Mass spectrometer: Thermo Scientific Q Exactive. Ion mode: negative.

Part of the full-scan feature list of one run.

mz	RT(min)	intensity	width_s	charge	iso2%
165.067	16.61	3.5e4	3	-	-
473.218	16.61	3.3e4	4	-	-
172.098	16.61	3.2e4	2	-	-
119.077	16.62	1.4e5	6	-	-
118.994	16.62	8.4e4	6	-	-
164.072	16.62	5.0e4	3	-	-
165.038	16.62	3.7e4	2	-	-
148.063	16.62	3.3e4	2	-	-
105.019	16.62	3.1e4	4	-	-
140.964	16.64	1.2e5	6	-	-
154.940	16.64	6.1e4	6	-	-
94.951	16.64	4.2e4	6	-	-
135.045	16.65	8.8e4	5	-	-
96.960	16.66	1.7e5	21	-	-
141.070	16.68	1.1e5	6	-	-
97.000	16.68	9.4e4	6	-	-
121.033	16.69	1.3e5	4	-	-
269.212	16.69	1.3e5	4	-	-
130.061	16.69	1.2e5	2	-	-
124.052	16.69	1.0e5	2	-	-
271.228	16.69	9.9e4	2	-	-
135.051	16.69	9.4e4	4	-	-
224.166	16.69	6.2e4	4	-	-
120.988	16.69	4.4e4	4	-	-
137.061	16.69	3.9e4	2	-	-
299.259	16.69	3.7e4	4	-	-
255.197	16.69	3.1e4	5	-	-
119.076	16.72	1.3e5	2	-	-
118.993	16.72	1.3e5	4	-	-
121.073	16.72	9.0e4	7	-	-
120.988	16.72	8.7e4	3	-	-
92.034	16.72	4.9e4	2	-	-
155.063	16.76	6.2e4	5	-	-
95.010	16.76	4.2e4	6	-	-
115.004	16.77	3.3e4	7	-	-
141.071	16.81	1.1e5	2	-	-
97.000	16.81	9.0e4	2	-	-
155.064	16.81	6.5e4	2	-	-
156.998	16.85	1.9e5	34	-	-
346.260	16.85	8.3e4	2	-	-
98.974	16.85	6.0e4	14	-	-
197.093	16.85	4.2e4	11	-	-
473.218	16.85	3.9e4	3	-	-
165.078	16.85	3.1e4	4	-	-
119.076	16.87	1.2e5	3	-	-
140.963	16.87	9.9e4	7	-	-
135.045	16.87	9.1e4	16	-	-
121.073	16.87	8.1e4	3	-	-
96.939	16.87	7.9e4	7	-	-
118.993	16.88	1.2e5	7	-	-
140.963	16.92	1.2e5	7	-	-
96.939	16.92	8.9e4	11	-	-
98.025	16.96	2.4e5	2	-	-
130.060	16.96	1.6e5	2	-	-
124.040	16.96	1.1e5	2	-	-
124.052	16.96	1.1e5	2	-	-
116.035	16.96	9.8e4	2	-	-
346.260	16.96	7.9e4	2	-	-
92.034	16.96	7.5e4	2	-	-
130.051	16.96	6.7e4	2	-	-
221.067	16.96	5.7e4	2	-	-
144.067	16.96	4.8e4	2	-	-
219.087	16.96	4.8e4	2	-	-
105.019	16.96	4.4e4	5	-	-
165.067	16.96	4.4e4	2	-	-
153.067	16.96	4.2e4	2	-	-
118.051	16.96	4.0e4	4	-	-
138.067	16.96	3.5e4	4	-	-
141.067	16.96	3.5e4	4	-	-
89.051	16.96	3.0e4	2	-	-
96.960	16.99	1.8e5	11	-	-
269.212	17.00	1.1e5	2	-	-
271.228	17.00	8.4e4	2	-	-
158.082	17.00	4.3e4	2	-	-
140.963	17.01	1.2e5	4	-	-
121.039	17.01	4.3e4	7	-	-
154.940	17.02	6.5e4	18	-	-
94.951	17.02	4.4e4	17	-	-
96.960	17.04	1.6e5	4	-	-
140.964	17.05	1.0e5	2	-	-
141.071	17.06	1.1e5	4	-	-
97.000	17.06	8.1e4	4	-	-
155.064	17.06	6.2e4	4	-	-
96.939	17.08	8.3e4	2	-	-
121.039	17.11	4.1e4	2	-	-
156.998	17.12	2.0e5	26	-	-
141.070	17.12	1.2e5	11	-	-
97.000	17.12	8.3e4	11	-	-
95.010	17.12	4.6e4	15	-	-
140.963	17.15	1.1e5	4	-	-
96.939	17.15	7.8e4	5	-	-
118.993	17.16	9.4e4	3	-	-
130.061	17.17	1.3e5	2	-	-
119.077	17.17	1.1e5	6	-	-
346.260	17.17	8.8e4	2	-	-
124.052	17.17	8.3e4	2	-	-
165.067	17.17	4.0e4	2	-	-
197.093	17.17	3.7e4	4	-	-
473.218	17.17	3.7e4	3	-	-
235.181	17.17	3.7e4	2	-	-
180.088	17.17	3.6e4	4	-	-
148.063	17.17	3.4e4	4	-	-
155.063	17.19	6.7e4	11	-	-
115.004	17.25	3.2e4	36	-	-
154.940	17.26	5.9e4	4	-	-
94.951	17.26	4.3e4	4	-	-
141.071	17.29	1.2e5	11	-	-
155.064	17.29	6.2e4	8	-	-
95.010	17.29	4.5e4	7	-	-
97.000	17.32	7.9e4	10	-	-
120.988	17.34	1.3e5	4	-	-
118.994	17.34	1.3e5	6	-	-
123.036	17.34	7.7e4	2	-	-
119.077	17.39	1.9e5	2	-	-
130.060	17.39	1.7e5	2	-	-
124.052	17.39	1.0e5	4	-	-
92.034	17.39	7.4e4	3	-	-
346.260	17.39	6.7e4	6	-	-
180.088	17.39	5.5e4	6	-	-
130.051	17.39	4.9e4	6	-	-
77.015	17.39	4.5e4	5	-	-
105.019	17.39	4.3e4	6	-	-
148.063	17.39	4.0e4	6	-	-
165.067	17.39	3.9e4	6	-	-
158.082	17.39	3.8e4	3	-	-
165.038	17.39	3.8e4	3	-	-
473.218	17.39	3.6e4	3	-	-
140.963	17.41	1.2e5	14	-	-
154.940	17.41	6.6e4	6	-	-
94.951	17.41	4.6e4	16	-	-
282.958	17.44	3.8e4	111	-	-
120.988	17.45	8.3e4	7	-	-
121.039	17.45	5.7e4	13	-	-
96.960	17.50	1.7e5	37	-	-
141.070	17.50	1.1e5	5	-	-
97.000	17.50	7.5e4	5	-	-
95.010	17.50	4.5e4	11	-	-
155.063	17.51	6.0e4	16	-	-
98.974	17.52	4.9e4	6	-	-
121.039	17.52	3.9e4	2	-	-
195.906	17.53	7.1e4	62	-	-
236.953	17.53	4.6e4	67	-	-
96.939	17.54	8.1e4	4	-	-
130.061	17.55	2.0e5	2	-	-
269.212	17.55	1.7e5	4	-	-
271.228	17.55	1.3e5	2	-	-
124.052	17.55	1.2e5	2	-	-
124.040	17.55	1.1e5	4	-	-
118.030	17.55	6.9e4	2	-	-
224.166	17.55	6.9e4	2	-	-
125.036	17.55	6.8e4	7	-	-
119.076	17.55	6.5e4	17	-	-
151.051	17.55	6.5e4	4	-	-
99.047	17.55	6.4e4	4	-	-
137.061	17.55	6.2e4	2	-	-
173.118	17.55	6.0e4	2	-	-
391.021	17.55	5.9e4	3	-	-
346.260	17.55	5.9e4	3	-	-
144.067	17.55	5.8e4	2	-	-
235.181	17.55	5.7e4	2	-	-
144.045	17.55	5.6e4	2	-	-
164.072	17.55	5.2e4	5	-	-
158.082	17.55	5.0e4	2	-	-
98.974	17.55	4.6e4	6	-	-
299.259	17.55	4.6e4	6	-	-
148.063	17.55	4.5e4	4	-	-
403.270	17.55	4.2e4	3	-	-
217.108	17.55	4.1e4	2	-	-
161.063	17.55	4.0e4	4	-	-
137.072	17.55	4.0e4	3	-	-
109.030	17.55	4.0e4	3	-	-
107.036	17.55	3.5e4	4	-	-
138.067	17.55	3.5e4	4	-	-
473.218	17.55	3.5e4	6	-	-
187.134	17.55	3.4e4	6	-	-
153.067	17.55	3.4e4	3	-	-
172.098	17.55	3.2e4	5	-	-
96.939	17.59	7.8e4	10	-	-
118.994	17.65	1.4e5	4	-	-
121.039	17.65	8.9e4	4	-	-
120.988	17.65	8.1e4	7	-	-
92.034	17.65	6.1e4	2	-	-
77.015	17.65	4.9e4	2	-	-
98.967	17.65	4.5e4	23	-	-
140.964	17.66	1.0e5	11	-	-
141.070	17.68	8.9e4	6	-	-
235.954	17.70	1.5e5	48	-	-
188.905	17.73	4.2e4	251	-	-
96.939	17.73	4.2e4	12	-	-
141.071	17.74	1.0e5	9	-	-
154.940	17.76	7.9e4	17	-	-
94.951	17.76	5.4e4	4	-	-
130.061	17.78	1.2e5	2	-	-
271.228	17.78	8.1e4	4	-	-
224.165	17.78	6.2e4	5	-	-
121.039	17.78	5.4e4	6	-	-
137.061	17.78	4.7e4	2	-	-
161.063	17.78	3.8e4	6	-	-
119.077	17.80	1.3e5	4	-	-
92.034	17.80	5.6e4	4	-	-
